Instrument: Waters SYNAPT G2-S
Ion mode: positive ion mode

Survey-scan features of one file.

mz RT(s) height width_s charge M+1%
606.3817 499 5.8e3 37 - -
622.7100 499 5.2e3 26 3 102
747.4535 499 3.6e3 38 - -
141.9835 499 2.7e3 137 - -
613.6974 499 2.0e3 26 - -
534.3354 504 1.1e5 14 1 31
556.3486 504 8.0e4 17 2 58
673.4214 504 7.0e4 22 2 69
695.4341 504 4.1e4 17 2 71
534.6594 504 2.5e4 22 3 90
564.3402 504 2.5e4 30 - -
471.2862 504 2.0e4 21 - -
670.9436 504 2.0e4 22 2 76
790.4933 504 1.7e4 35 2 80
564.0085 504 1.4e4 30 - -
812.5064 504 1.2e4 22 - -
662.4310 504 1.1e4 26 - -
659.9019 504 1.0e4 35 - -
550.0019 504 9.6e3 17 - -
627.3826 504 9.5e3 39 3 96
577.3895 504 8.1e3 21 - -
681.9106 504 8.0e3 17 - -
684.4427 504 6.6e3 26 - -
642.0558 504 6.4e3 35 3 101
703.9267 504 5.6e3 38 - -
834.5178 504 5.1e3 30 - -
656.7318 504 4.5e3 30 - -
829.5115 504 3.7e3 39 - -
303.1960 504 3.0e3 46 - -
252.1629 504 2.6e3 26 - -
629.3954 508 1.1e5 21 2 64
607.3823 508 1.1e5 13 2 65
494.3225 508 9.8e4 14 - -
651.4083 508 9.0e4 17 2 66
490.3099 508 7.9e4 13 2 50
746.4688 508 3.8e4 13 2 84
626.9171 508 2.8e4 26 - -
768.4824 508 2.7e4 26 2 76
519.9841 508 2.6e4 22 3 114
637.3837 508 2.0e4 14 1 44
490.6335 508 1.9e4 21 - -
596.3898 508 1.8e4 13 - -
583.3575 508 1.7e4 25 3 81
618.4045 508 1.4e4 26 - -
598.0322 508 1.3e4 30 3 110
743.9911 508 1.3e4 30 - -
612.7086 508 1.0e4 17 3 104
735.4758 508 8.3e3 26 - -
754.4614 508 7.8e3 30 - -
609.3812 508 5.2e3 55 - -
281.1833 508 3.4e3 44 - -
727.4442 508 3.2e3 56 - -
230.1498 508 2.6e3 30 - -
274.1760 508 2.5e3 30 - -
569.3422 513 9.6e5 13 - -
585.3699 513 1.1e5 25 1 24
563.3569 513 1.0e5 18 - -
702.4431 513 7.3e4 21 2 75
550.3293 513 4.7e4 16 - -
724.4559 513 4.6e4 25 2 74
571.3463 513 3.6e4 16 - -
582.8916 513 2.6e4 13 - -
699.9641 513 2.5e4 25 - -
554.0065 513 2.0e4 25 3 79
568.6822 513 1.7e4 21 3 88
721.9766 513 1.7e4 13 2 76
710.4313 513 1.6e4 13 - -
841.5289 513 1.3e4 21 - -
632.0547 513 8.4e3 25 3 105
646.7301 513 7.1e3 21 3 93
843.5271 513 5.2e3 35 - -
591.3767 513 4.8e3 30 - -
785.4842 513 4.5e3 34 - -
189.1489 513 3.8e3 53 - -
827.5094 513 3.7e3 42 - -
544.3385 516 1.4e6 21 - -
542.3208 516 6.9e5 21 - -
680.4298 516 8.5e4 18 2 69
658.4166 516 8.1e4 21 2 66
775.4897 516 3.2e4 26 2 84
655.9382 516 2.5e4 13 2 64
797.5039 516 2.5e4 26 - -
647.4251 516 1.9e4 13 - -
539.3313 516 1.6e4 26 - -
773.0101 516 1.3e4 26 - -
764.5018 516 8.7e3 16 - -
617.3801 516 7.3e3 44 - -
689.4206 516 6.9e3 21 - -
288.1915 516 3.9e3 44 - -
595.3676 516 3.3e3 56 - -
310.2050 516 3.2e3 30 - -
636.4035 520 1.4e5 25 - -
614.3903 520 1.4e5 13 - -
541.3436 520 8.3e4 16 2 56
731.4636 520 6.5e4 13 2 74
753.4765 520 5.0e4 13 2 70
611.9123 520 3.2e4 13 - -
510.3157 520 2.8e4 13 - -
573.3540 520 2.8e4 13 3 86
524.6554 520 2.2e4 25 3 87
588.0293 520 2.2e4 25 3 88
666.4068 520 2.1e4 30 - -
728.9845 520 2.1e4 25 - -
625.4117 520 1.8e4 13 - -
602.7048 520 1.5e4 13 - -
720.4724 520 1.3e4 13 - -
145.1225 520 6.4e3 60 - -
666.0766 520 6.3e3 21 - -
652.0654 520 5.0e3 18 3 173
741.4601 520 4.9e3 51 - -
683.4186 520 4.3e3 39 - -
577.3582 520 4.1e3 42 - -
657.4040 520 3.5e3 53 - -
777.5167 520 3.2e3 26 - -
771.4715 520 2.9e3 42 - -
235.1541 520 2.4e3 44 - -
184.0735 525 1.7e5 21 - -
592.3772 525 1.3e5 21 2 62
687.4374 525 1.0e5 14 2 72
709.4505 525 7.6e4 21 1 34
622.3812 525 2.7e4 16 - -
805.0131 525 2.3e4 14 - -
590.4009 525 2.1e4 14 - -
826.5230 525 1.6e4 23 - -
240.0995 525 1.2e4 30 - -
505.3044 525 1.2e4 21 - -
620.3990 525 8.6e3 25 - -
696.4278 525 8.4e3 18 1 65
159.1382 525 8.1e3 60 - -
635.4027 525 7.5e3 39 - -
653.4051 525 4.9e3 55 - -
203.1642 525 4.8e3 60 - -
147.1018 525 4.7e3 73 - -
635.0739 525 3.9e3 25 - -
131.1068 525 3.7e3 69 - -
266.1785 525 3.5e3 30 - -
791.5353 525 3.4e3 23 - -
237.1579 525 3.3e3 39 - -
205.1434 525 2.8e3 55 - -
215.1445 525 2.8e3 35 - -
249.1697 525 2.7e3 47 - -
665.4243 529 1.4e5 21 1 30
548.3524 529 1.2e5 13 - -
643.4112 529 9.4e4 18 1 31
760.4848 529 4.9e4 13 2 79
782.4976 529 3.7e4 25 - -
578.3573 529 3.6e4 25 - -
592.7009 529 2.0e4 25 - -
758.0048 529 1.8e4 25 - -
780.5214 529 1.1e4 25 - -
671.4241 529 1.0e4 25 - -
674.4132 529 9.7e3 13 - -
496.3395 534 7.3e6 18 1 38
518.3204 534 1.1e6 18 1 24
478.3283 534 2.8e5 18 - -
104.1072 534 1.1e5 18 - -
738.4709 534 3.0e4 23 - -
735.9924 534 1.3e4 26 2 88
822.5405 534 4.3e3 44 - -
599.3853 538 1.3e5 13 1 25
694.4448 538 9.9e4 18 2 72
621.3980 538 9.2e4 18 2 63
716.4578 538 6.3e4 18 2 74
691.9667 538 3.2e4 26 2 78
789.5047 538 3.1e4 13 2 86
526.8393 538 2.7e4 18 - -
618.9202 538 2.5e4 18 2 68
811.5188 538 2.4e4 21 - -
713.9789 538 2.3e4 13 - -
612.0476 538 1.5e4 13 - -
787.0263 538 1.2e4 30 2 93
703.4355 538 1.1e4 21 - -
725.4489 538 1.1e4 18 - -
669.4169 538 9.2e3 13 - -
675.4178 538 8.3e3 34 - -
797.4914 538 7.0e3 26 - -
522.3542 543 2.9e6 16 1 27
544.3360 543 3.6e5 16 - -
672.4321 543 8.0e4 13 - -
767.4925 543 4.0e4 16 2 81
669.9539 543 2.9e4 25 - -
680.4211 543 1.8e4 16 2 68
765.5171 543 1.5e4 18 - -
756.4938 543 9.8e3 13 - -
713.4436 543 7.9e3 21 - -
646.4035 543 7.6e3 25 - -
191.1278 543 4.0e3 83 - -
628.4059 547 8.9e4 13 2 65
650.4187 547 8.4e4 18 - -
723.4653 547 5.7e4 21 - -
745.4788 547 4.9e4 18 2 75
720.9866 547 2.2e4 26 2 84
636.3935 547 1.7e4 13 - -
819.0272 547 1.5e4 13 - -
637.3930 547 1.5e4 18 - -
631.3948 547 1.0e4 18 - -
841.5408 547 8.3e3 18 - -
103.0756 547 3.3e3 65 - -
771.4842 550 1.3e5 16 1 43
701.4522 550 6.0e4 16 2 69
766.5283 550 3.7e4 16 1 42
817.5174 550 3.2e4 21 1 62
796.5123 550 2.6e4 16 2 78
698.9738 550 2.2e4 13 - -
793.5268 550 2.2e4 34 - -
794.0325 550 1.0e4 34 - -
710.4377 550 7.4e3 47 - -
804.4999 550 7.4e3 34 - -
768.5452 550 6.6e3 30 - -
783.4826 550 6.4e3 60 - -
785.5154 550 6.2e3 27 - -
808.0452 550 6.0e3 27 - -
683.4319 556 1.1e6 18 1 34
551.3537 556 6.7e5 14 1 28
596.3833 556 6.0e5 14 1 19
699.4056 556 3.2e5 18 - -
727.4583 556 2.9e5 18 1 37
678.4763 556 2.7e5 18 - -
722.5022 556 6.8e4 18 - -
679.4391 556 3.6e4 18 - -
705.4743 556 3.0e4 13 - -
752.4854 556 2.6e4 21 - -
662.4506 556 1.8e4 16 - -
665.4145 556 1.2e4 27 - -
687.4287 556 1.1e4 21 - -
133.0861 556 1.1e4 34 - -
177.1121 556 8.3e3 25 - -
701.5577 556 7.9e3 39 - -
634.4124 556 4.8e3 21 - -
507.3280 559 1.1e6 18 1 26
463.3019 559 9.6e5 18 - -
530.4033 559 1.4e5 18 - -
635.4129 559 3.9e4 13 - -
730.4724 559 3.6e4 18 - -
825.5315 559 1.6e4 35 - -
764.5191 559 9.9e3 48 - -
738.9646 559 8.8e3 43 - -
667.4230 559 6.8e3 60 - -
739.4531 559 6.6e3 30 - -
734.4575 559 3.7e3 35 - -
184.0735 564 1.0e5 18 - -
697.4482 564 7.1e4 23 - -
708.4589 564 3.1e4 23 1 39
786.5030 564 1.6e4 43 1 72
803.5164 564 1.5e4 35 - -
621.3874 564 9.9e3 30 - -
829.5296 564 9.1e3 26 - -
779.5269 564 9.1e3 30 - -
732.4650 564 5.8e3 39 - -
827.5217 564 5.0e3 51 - -
808.5815 568 1.1e5 52 1 45
664.4323 568 2.7e4 18 - -
395.3663 568 2.4e4 34 - -
759.4942 568 2.1e4 22 2 85
781.5043 568 1.9e4 22 - -
767.4828 568 1.4e4 26 - -
687.4485 568 1.1e4 22 - -
743.4752 568 9.1e3 21 - -
717.4488 568 8.7e3 26 - -
814.5166 568 8.5e3 34 - -
828.5502 568 8.2e3 39 - -
693.4375 568 8.0e3 26 - -
704.4458 568 7.7e3 35 - -
712.4413 568 7.7e3 30 - -
747.4660 568 7.4e3 21 - -
690.4339 568 7.1e3 26 - -
691.4346 568 6.7e3 16 - -
735.4562 568 6.7e3 21 - -
713.4347 568 6.5e3 30 - -
832.5758 568 6.2e3 65 - -
812.5314 568 4.5e3 92 - -
756.5503 568 4.0e3 27 - -
843.5544 568 3.8e3 47 - -
524.3693 573 2.5e6 21 1 27
782.5671 573 5.5e5 43 1 45
546.3513 573 4.6e5 16 1 26
786.5979 573 1.2e5 52 1 46
812.6133 573 2.3e4 43 1 52
810.5214 573 1.4e4 21 2 69
846.5437 573 1.1e4 39 - -
777.4890 573 9.0e3 25 1 59
770.4863 573 9.0e3 26 - -
768.4735 573 9.0e3 27 1 52
755.4732 573 8.6e3 25 - -
748.4706 573 8.6e3 47 - -
757.4823 573 8.5e3 30 1 50
744.4721 573 8.3e3 34 - -
726.4631 573 8.2e3 39 - -
823.5133 573 7.5e3 21 - -
835.5307 573 7.4e3 30 - -
739.4611 573 7.4e3 47 1 74
843.5300 573 7.3e3 18 - -
734.4713 573 7.1e3 22 - -
761.4719 573 7.1e3 30 - -
689.4299 573 7.0e3 34 - -
725.4628 573 6.9e3 43 - -
834.5254 573 6.9e3 35 - -
751.4857 573 6.9e3 44 - -
756.4671 573 6.8e3 35 - -
833.5408 573 6.7e3 30 - -
718.4465 573 6.5e3 43 1 62
762.5907 573 6.4e3 60 - -
811.5022 573 5.8e3 34 2 117
744.5514 573 5.6e3 43 - -
736.4769 573 5.3e3 22 - -
774.9860 573 5.1e3 30 - -
765.4702 573 4.8e3 35 - -
733.4735 573 4.7e3 30 - -
841.5151 573 4.7e3 42 - -
830.5146 573 4.5e3 34 - -
734.5668 573 4.2e3 43 - -
703.5711 573 4.1e3 39 - -
849.5521 573 3.5e3 34 - -
682.4426 573 3.3e3 30 - -
804.5487 577 1.7e5 30 1 48
820.5228 577 5.1e4 30 1 54
745.4751 577 1.9e4 26 - -
715.4637 577 1.7e4 18 - -
723.4545 577 1.5e4 21 - -
834.5963 577 1.5e4 44 1 44
737.4722 577 1.4e4 30 - -
672.4189 577 1.3e4 18 1 50
820.5828 577 1.3e4 30 1 54
788.5104 577 1.3e4 21 - -
847.5421 577 1.2e4 25 - -
799.5039 577 1.1e4 25 1 68
679.4267 577 1.1e4 16 - -
689.5571 577 9.9e3 18 - -
793.4976 577 9.7e3 21 - -
743.4626 577 9.0e3 21 - -
720.4527 577 8.6e3 34 - -
776.5001 577 8.3e3 34 - -
749.4757 577 8.3e3 39 1 52
748.5244 577 8.2e3 18 - -
696.4430 577 8.2e3 25 - -
702.4403 577 8.0e3 18 - -
706.4396 577 7.8e3 35 1 47
783.5067 577 7.4e3 25 - -
713.4531 577 7.2e3 16 1 63
844.5266 577 7.1e3 35 - -
731.4645 577 6.7e3 30 - -
763.4923 577 6.6e3 43 - -
806.5066 577 6.6e3 21 1 81
778.4847 577 6.6e3 16 - -
791.4969 577 6.3e3 30 - -
752.9707 577 6.3e3 30 - -
798.4963 577 6.2e3 48 - -
784.4906 577 6.1e3 16 - -
705.4403 577 6.1e3 30 - -
802.5071 577 5.8e3 39 2 71
792.5084 577 5.6e3 39 - -
831.5187 577 5.6e3 26 - -
842.5637 577 5.1e3 30 - -
809.5265 577 4.8e3 39 - -
827.5100 577 4.8e3 38 - -
766.8864 577 4.5e3 21 - -
770.5650 577 4.3e3 35 - -
838.5539 577 3.4e3 42 - -
681.4462 577 3.3e3 44 - -
830.5624 581 2.9e4 35 1 52
824.5519 581 1.4e4 35 1 32
846.5341 581 1.4e4 44 - -
766.4938 581 1.3e4 25 - -
762.4779 581 1.2e4 26 1 54
733.4573 581 1.0e4 26 - -
755.4888 581 9.3e3 26 - -
698.4387 581 8.8e3 16 - -
795.5116 581 8.3e3 25 2 56
784.5045 581 8.1e3 85 - -
839.5389 581 8.0e3 34 - -
836.5303 581 7.8e3 30 - -
837.5253 581 7.3e3 39 - -
777.5013 581 7.3e3 25 1 74
700.4425 581 7.1e3 30 - -
711.4526 581 7.1e3 73 - -
765.4903 581 6.9e3 30 - -
699.4376 581 6.9e3 30 - -
710.4526 581 6.8e3 17 - -
813.5153 581 6.6e3 90 - -
729.4580 581 6.2e3 25 2 72
827.5341 581 6.1e3 62 - -
641.5096 581 6.0e3 21 - -
754.4914 581 5.5e3 34 - -
740.4566 581 5.4e3 30 - -
739.4847 581 5.4e3 39 - -
712.4572 581 5.2e3 30 - -
758.4721 581 5.2e3 43 - -
825.0276 581 5.0e3 33 - -
170.0965 581 4.7e3 142 - -
795.3146 581 4.1e3 33 - -
799.3069 581 3.3e3 21 - -
806.5624 586 7.2e4 39 1 44
369.3508 586 6.2e4 21 - -
792.5869 586 1.4e4 17 1 56
747.4853 586 5.6e3 30 - -
784.5817 590 1.8e5 22 1 45
732.5506 590 1.4e4 35 1 45
771.5032 594 3.7e3 29 - -
758.5672 598 8.8e5 33 1 43
793.5548 598 3.6e3 29 2 92
